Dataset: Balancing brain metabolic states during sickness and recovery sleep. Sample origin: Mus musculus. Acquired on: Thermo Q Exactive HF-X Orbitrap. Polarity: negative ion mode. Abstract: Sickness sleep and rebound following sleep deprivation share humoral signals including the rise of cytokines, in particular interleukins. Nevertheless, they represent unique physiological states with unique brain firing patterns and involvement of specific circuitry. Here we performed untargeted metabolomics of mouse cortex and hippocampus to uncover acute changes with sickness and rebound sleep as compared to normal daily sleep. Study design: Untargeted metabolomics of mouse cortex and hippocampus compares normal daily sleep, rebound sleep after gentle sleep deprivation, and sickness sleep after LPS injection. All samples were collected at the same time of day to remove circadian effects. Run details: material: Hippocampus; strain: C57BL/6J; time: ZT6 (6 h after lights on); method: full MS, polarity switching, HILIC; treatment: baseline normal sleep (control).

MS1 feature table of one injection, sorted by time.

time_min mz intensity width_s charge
1.56 205.1596 1.1e6 18 1
1.56 145.0504 7.7e5 21 -
1.56 155.1076 6.0e5 16 -
1.56 283.2358 5.5e5 12 -
1.56 268.2643 3.9e5 13 -
1.58 174.0406 2.4e6 154 -
1.58 312.2541 9.5e5 12 -
1.58 278.1529 4.5e5 6 -
1.58 791.5932 4.1e5 16 1
1.58 330.2648 4.0e5 8 -
1.60 121.0293 4.5e6 9 -
1.60 93.0344 3.8e6 12 -
1.60 128.0351 3.7e6 9 -
1.60 242.1761 1.7e6 9 1
1.60 132.0565 9.9e5 4 -
1.60 226.1811 7.3e5 12 -
1.60 528.3095 5.9e5 13 1
1.62 185.0276 1.5e6 10 -
1.62 163.1127 5.1e5 12 -
1.62 282.3209 5.0e5 16 -
1.62 464.3142 3.3e5 15 -
1.62 153.0919 3.3e5 12 -
1.64 112.9854 3.1e6 10 -
1.64 500.2781 3.1e6 12 1
1.64 462.2988 1.3e6 11 1
1.64 241.0845 5.5e5 8 -
1.64 229.1556 4.8e5 7 -
1.66 480.3092 1.2e6 15 1
1.66 283.2983 8.7e5 16 -
1.66 214.0543 4.9e5 4 -
1.66 141.0919 3.6e5 20 -
1.68 129.0556 1.1e6 17 -
1.68 228.1603 4.2e5 7 -
1.69 93.0344 3.8e6 6 -
1.69 478.2937 1.8e6 13 1
1.69 83.0250 1.5e6 6 -
1.69 82.0410 7.7e5 11 -
1.69 436.2830 4.6e5 12 -
1.69 138.0671 3.6e5 11 -
1.69 97.0406 3.4e5 7 -
1.71 219.1753 3.7e6 81 -
1.71 87.0450 3.6e6 3 -
1.71 129.0919 2.9e6 7 -
1.71 300.1814 2.6e6 7 1
1.71 357.2029 1.9e6 7 1
1.71 452.2780 1.5e6 9 1
1.71 171.1025 8.8e5 23 -
1.71 604.3257 6.9e5 9 1
1.71 463.2830 6.7e5 9 -
1.71 213.9637 6.1e5 10 -
1.71 483.1159 5.8e5 18 -
1.71 457.2360 4.9e5 9 -
1.71 111.0562 3.5e5 15 -
1.73 143.1076 3.7e6 18 -
1.73 584.3573 2.2e6 9 1
1.73 437.2670 1.5e6 10 1
1.73 157.0868 6.9e5 17 -
1.73 170.1185 5.6e5 9 -
1.73 522.3564 4.1e5 8 -
1.73 185.0817 3.4e5 16 -
1.75 582.3413 4.1e6 8 1
1.75 254.1162 2.2e6 6 -
1.75 461.2672 1.0e6 8 1
1.75 520.3405 6.9e5 8 1
1.75 149.0606 6.2e5 10 -
1.75 202.1084 5.8e5 4 -
1.77 93.0345 3.9e6 10 -
1.77 138.0195 3.3e6 8 -
1.77 494.3251 2.8e6 7 1
1.77 132.0566 2.6e6 9 -
1.77 109.0406 2.1e6 10 -
1.77 464.2779 1.6e6 7 1
1.77 163.0624 1.6e6 8 -
1.77 131.0712 1.5e6 7 -
1.77 145.0519 1.3e6 11 -
1.77 91.0301 1.0e6 9 -
1.77 148.0515 9.6e5 8 -
1.77 206.0821 9.3e5 4 -
1.77 120.0566 9.1e5 9 -
1.77 133.0518 8.7e5 6 -
1.77 136.0514 8.4e5 9 -
1.77 124.0515 8.1e5 6 -
1.77 152.9957 6.5e5 8 -
1.77 147.0674 6.4e5 8 -
1.77 150.0671 6.4e5 11 -
1.77 282.2767 6.1e5 4 -
1.77 122.0359 6.0e5 11 -
1.77 468.2491 5.9e5 7 -
1.77 135.0675 5.4e5 9 -
1.77 130.0408 5.2e5 12 -
1.77 105.0457 5.1e5 13 -
1.77 252.1005 4.8e5 4 -
1.77 162.0672 4.6e5 11 -
1.77 149.0467 4.3e5 11 -
1.77 173.0827 4.2e5 11 -
1.77 433.2355 3.9e5 8 -
1.77 107.0250 3.7e5 15 -
1.77 95.0250 3.5e5 11 -
1.77 490.2936 3.4e5 9 1
1.77 580.3258 3.4e5 8 -
